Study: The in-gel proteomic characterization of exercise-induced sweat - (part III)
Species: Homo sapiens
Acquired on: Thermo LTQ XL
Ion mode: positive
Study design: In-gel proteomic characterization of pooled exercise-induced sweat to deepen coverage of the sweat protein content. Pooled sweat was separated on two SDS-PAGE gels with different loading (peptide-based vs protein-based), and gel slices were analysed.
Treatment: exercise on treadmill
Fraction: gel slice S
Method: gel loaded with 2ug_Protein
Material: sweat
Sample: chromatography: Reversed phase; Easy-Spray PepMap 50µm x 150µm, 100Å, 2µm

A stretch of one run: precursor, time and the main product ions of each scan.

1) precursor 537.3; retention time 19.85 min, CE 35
381.3	20
422.8	6
442.8	5
477.4	44
518.7	15
519.4	100
520.2	7

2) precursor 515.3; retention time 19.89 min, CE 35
175.1	77
225.1	25
242.1	53
257.1	74
274.2	22
341.4	27
367.0	20
385.3	16
400.7	15
480.4	55
481.4	76
497.0	81
497.8	60
498.5	100

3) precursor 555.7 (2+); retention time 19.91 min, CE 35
377.3	11
440.7	14
461.0	15
461.9	12
475.3	30
525.3	10
536.8	40
537.7	40
538.5	40
547.0	100
606.3	18
734.3	13
849.4	49
850.6	14

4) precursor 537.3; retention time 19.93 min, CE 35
381.4	21
422.8	6
442.9	5
477.3	51
519.3	100
520.4	5
527.5	5

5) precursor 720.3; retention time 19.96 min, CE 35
544.4	7
556.3	12
574.4	33
605.9	25
654.3	7
660.7	7
672.2	23
684.3	16
689.9	9
690.6	30
700.4	81
701.7	11
702.4	100
703.5	8

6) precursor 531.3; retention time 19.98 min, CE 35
200.6	17
218.2	18
272.1	13
296.1	18
331.1	10
357.4	16
385.4	17
417.0	33
418.3	12
437.0	26
494.9	16
512.3	11
512.9	100
513.7	85

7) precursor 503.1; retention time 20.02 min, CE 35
221.1	9
258.1	8
264.8	4
276.1	6
281.1	100
298.4	6
341.0	7
388.9	7
408.9	6
415.2	22
484.2	6
485.1	19
493.9	6

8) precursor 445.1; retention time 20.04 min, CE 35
341.1	27
351.0	9
426.2	5
426.9	24
428.0	9
429.1	100

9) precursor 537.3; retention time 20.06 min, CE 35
381.3	19
423.1	7
476.7	5
477.4	33
478.6	4
519.3	100
520.4	5

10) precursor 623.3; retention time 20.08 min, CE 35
495.4	100
508.9	6
590.4	5
605.0	15
605.8	6

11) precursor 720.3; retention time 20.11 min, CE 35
423.4	7
544.3	9
556.3	12
573.8	9
574.4	31
592.4	7
606.0	13
615.6	6
672.4	13
684.2	14
690.1	23
690.7	11
700.4	68
702.3	100

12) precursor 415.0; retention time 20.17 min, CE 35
301.1	5
327.1	100
344.9	10
397.0	12
399.1	5

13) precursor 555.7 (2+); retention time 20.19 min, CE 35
262.0	14
440.8	27
441.9	15
460.8	15
475.3	27
496.0	17
537.1	83
538.0	75
538.7	14
546.8	100
547.5	37
606.4	30
849.6	41
850.6	23

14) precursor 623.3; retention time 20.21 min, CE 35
495.3	100
509.0	6
604.7	12
605.5	8

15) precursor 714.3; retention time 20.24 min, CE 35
538.2	8
556.2	8
568.3	23
585.9	7
586.5	14
599.5	5
600.3	7
654.5	11
666.4	36
672.6	4
678.3	8
684.5	100
695.9	27
696.6	18

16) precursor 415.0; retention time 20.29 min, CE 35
301.0	6
327.0	100
344.9	9
397.1	12

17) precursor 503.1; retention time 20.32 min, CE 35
221.0	9
258.0	5
276.1	5
281.1	100
298.7	7
341.1	12
389.0	5
409.0	5
415.0	27
484.7	12
485.5	5
493.8	5

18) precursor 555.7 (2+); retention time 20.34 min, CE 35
441.1	20
442.2	12
460.9	19
462.0	20
475.4	23
501.8	20
536.7	38
537.4	81
538.2	31
539.1	12
547.0	100
606.4	20
849.3	39
850.5	20

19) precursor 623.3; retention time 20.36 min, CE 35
495.3	100
508.9	7
528.8	4
588.3	5
605.2	12

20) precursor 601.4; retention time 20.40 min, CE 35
204.1	18
299.3	27
370.2	44
374.3	15
398.4	28
427.5	15
431.4	100
437.3	15
455.3	18
486.9	27
565.2	15
566.4	28
582.6	20
583.6	100

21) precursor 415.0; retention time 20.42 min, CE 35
301.0	5
326.9	100
344.8	8
396.9	15
399.2	4

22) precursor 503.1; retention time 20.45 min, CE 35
221.1	5
258.2	10
265.1	4
276.2	7
281.1	100
298.8	6
341.1	13
389.1	5
408.8	6
415.1	29
485.0	19

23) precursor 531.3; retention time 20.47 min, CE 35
218.1	30
272.1	14
331.3	31
356.8	31
417.0	42
418.1	19
436.9	32
438.1	19
489.9	13
495.2	22
512.2	28
513.0	100
513.7	94
522.6	16

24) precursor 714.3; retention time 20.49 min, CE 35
457.1	8
537.7	5
538.4	8
556.3	12
568.3	19
586.4	12
599.8	13
609.5	5
654.5	14
666.5	24
678.2	5
684.4	100
695.7	12
696.5	29

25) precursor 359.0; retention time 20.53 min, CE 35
264.9	7
268.1	8
269.1	8
270.0	23
271.1	7
327.0	8
341.0	100
341.9	5

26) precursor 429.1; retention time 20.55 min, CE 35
318.9	7
341.2	100
358.7	12
411.0	8

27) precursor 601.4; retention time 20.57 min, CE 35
204.1	26
299.2	27
370.1	47
398.4	33
410.3	20
427.2	34
431.4	100
437.4	44
455.1	22
473.3	21
487.0	24
566.3	38
583.3	93
584.1	21

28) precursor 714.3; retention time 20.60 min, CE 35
538.2	20
556.2	15
568.3	25
582.0	5
586.4	22
599.8	6
618.3	7
654.4	10
655.0	6
666.5	43
678.4	8
684.4	100
688.8	8
696.1	50

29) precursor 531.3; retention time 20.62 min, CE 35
218.2	9
314.2	7
357.3	7
385.2	13
395.0	7
416.9	18
437.0	13
438.1	10
472.1	9
494.6	9
495.3	8
512.3	15
513.3	100
522.3	7

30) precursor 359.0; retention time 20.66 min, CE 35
268.1	8
269.1	11
270.1	20
271.2	6
327.1	7
341.0	100
358.9	5

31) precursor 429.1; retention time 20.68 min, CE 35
318.9	7
341.0	100
358.7	10
411.1	8

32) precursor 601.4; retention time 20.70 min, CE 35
204.1	23
299.3	32
317.3	20
352.8	21
356.4	22
370.4	23
374.5	24
398.2	27
431.4	100
437.3	24
487.0	25
566.2	31
583.0	60
583.7	46

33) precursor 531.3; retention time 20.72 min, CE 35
218.2	12
296.2	12
314.0	21
357.4	13
385.2	28
416.9	36
418.6	13
437.0	35
489.9	13
495.0	22
496.7	12
513.0	100
513.6	47
514.4	12

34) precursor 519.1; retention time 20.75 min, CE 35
281.2	45
404.9	24
424.5	9
425.2	12
477.4	8
478.0	12
483.0	9
499.0	9
500.8	100
502.1	13
503.0	26
509.5	11
510.5	7
518.8	7

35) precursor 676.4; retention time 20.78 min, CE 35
240.2	21
258.1	42
270.1	40
276.2	39
288.1	34
389.3	51
401.1	31
484.4	19
485.3	18
502.5	58
512.3	37
530.4	32
657.5	18
658.4	100

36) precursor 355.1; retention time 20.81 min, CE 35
267.0	100
285.1	12
339.1	5

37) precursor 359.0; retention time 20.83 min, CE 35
268.2	8
269.2	15
270.1	15
271.0	6
327.0	10
341.0	100
343.0	4
358.7	5

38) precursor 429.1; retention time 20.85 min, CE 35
319.1	6
341.0	100
358.5	10
410.9	9

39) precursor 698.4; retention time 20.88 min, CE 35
552.3	10
570.4	100
680.6	7

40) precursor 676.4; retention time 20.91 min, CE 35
240.2	29
258.1	67
270.0	66
276.3	59
288.1	35
389.3	72
401.4	33
502.3	90
512.3	63
530.5	66
628.4	25
640.3	25
657.9	55
658.5	100

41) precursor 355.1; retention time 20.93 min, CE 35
267.0	100
284.9	16
336.9	4

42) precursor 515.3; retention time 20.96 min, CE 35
175.1	36
225.2	11
242.2	43
257.2	28
341.4	11
400.9	35
421.0	19
469.3	12
473.7	14
478.9	16
480.3	34
481.4	36
497.1	92
498.3	100

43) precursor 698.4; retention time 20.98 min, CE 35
552.3	9
570.4	100
680.4	7

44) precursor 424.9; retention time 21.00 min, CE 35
159.0	47
311.1	9
329.1	7
330.2	8
331.1	31
354.0	12
381.1	8
383.8	16
389.0	8
404.3	7
406.0	39
406.9	100
408.1	22
424.8	9

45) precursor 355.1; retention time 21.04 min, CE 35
267.0	100
285.0	14
336.9	4

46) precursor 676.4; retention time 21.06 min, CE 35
258.2	77
270.0	68
276.3	60
287.9	35
389.3	71
401.3	42
494.2	39
502.3	72
512.3	37
530.4	63
561.8	25
628.6	26
657.8	37
658.6	100

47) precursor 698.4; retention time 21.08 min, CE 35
552.4	12
570.3	100
668.5	6
680.4	13

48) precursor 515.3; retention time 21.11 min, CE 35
175.1	27
242.2	40
257.2	54
341.2	20
401.0	20
414.5	27
420.8	29
471.9	16
479.2	16
480.4	32
481.4	46
497.1	100
498.3	87
505.7	38

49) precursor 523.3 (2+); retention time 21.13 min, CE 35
238.1	8
376.3	4
379.8	13
405.9	7
414.4	100
423.2	28
423.9	5
505.3	36
514.2	12
590.5	13
758.5	25
759.6	4
845.6	11

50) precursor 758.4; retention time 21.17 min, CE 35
480.2	11
497.3	9
566.2	11
680.4	11
696.5	9
698.6	23
714.0	9
714.6	27
722.4	11
723.5	15
728.4	10
739.9	17
740.7	100
741.6	77

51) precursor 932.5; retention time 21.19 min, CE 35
521.2	11
539.1	8
584.2	8
698.6	8
741.5	18
758.5	20
870.7	8
884.5	14
888.8	22
896.6	10
897.4	11
902.6	40
914.6	100
915.5	36

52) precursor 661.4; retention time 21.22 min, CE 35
342.2	9
359.2	14
472.4	12
547.2	21
582.5	23
608.3	12
617.3	36
625.4	15
626.4	31
627.4	19
641.1	7
642.9	64
643.5	100
644.5	85

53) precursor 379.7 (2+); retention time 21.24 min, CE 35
169.2	9
285.2	4
338.9	4
359.2	4
360.9	24
361.9	19
362.7	5
370.7	100
371.4	22
489.4	4
590.4	34
591.5	7
661.5	6

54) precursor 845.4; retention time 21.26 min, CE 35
470.4	7
567.3	7
590.6	10
661.5	15
797.6	9
798.4	8
801.5	16
809.8	10
810.7	13
815.5	67
825.7	7
826.9	18
827.6	100
828.6	52

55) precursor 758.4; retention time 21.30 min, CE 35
359.3	12
480.4	14
497.4	13
566.5	13
644.1	10
680.3	9
698.5	18
714.4	35
722.5	9
723.6	20
728.4	15
739.6	15
740.6	100
741.6	92

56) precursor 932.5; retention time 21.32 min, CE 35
521.4	9
573.5	10
741.6	23
758.4	19
827.6	11
879.7	8
884.4	15
888.5	33
896.8	11
897.6	10
898.7	9
902.6	49
914.5	100
915.5	33

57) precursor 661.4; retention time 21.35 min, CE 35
359.2	10
472.3	14
546.9	21
566.9	13
567.8	8
582.3	21
609.4	10
617.4	40
625.5	17
626.6	25
642.9	59
643.5	100
644.5	99
652.6	8

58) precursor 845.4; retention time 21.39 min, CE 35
590.2	10
661.6	12
730.9	16
758.5	7
780.8	9
785.2	7
797.6	8
801.5	18
809.4	19
810.3	12
815.6	84
827.0	16
827.6	100
828.6	54

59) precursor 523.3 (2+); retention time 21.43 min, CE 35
238.0	6
270.1	4
376.2	5
379.9	16
405.5	10
409.0	6
414.3	100
423.4	29
429.1	5
505.3	40
514.5	10
590.4	13
758.5	19
845.5	7

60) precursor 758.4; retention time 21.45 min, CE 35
480.3	9
549.4	9
566.5	10
643.9	8
680.3	11
696.3	11
698.5	20
714.4	29
722.5	11
723.5	14
724.6	7
728.5	17
740.5	100
741.5	82
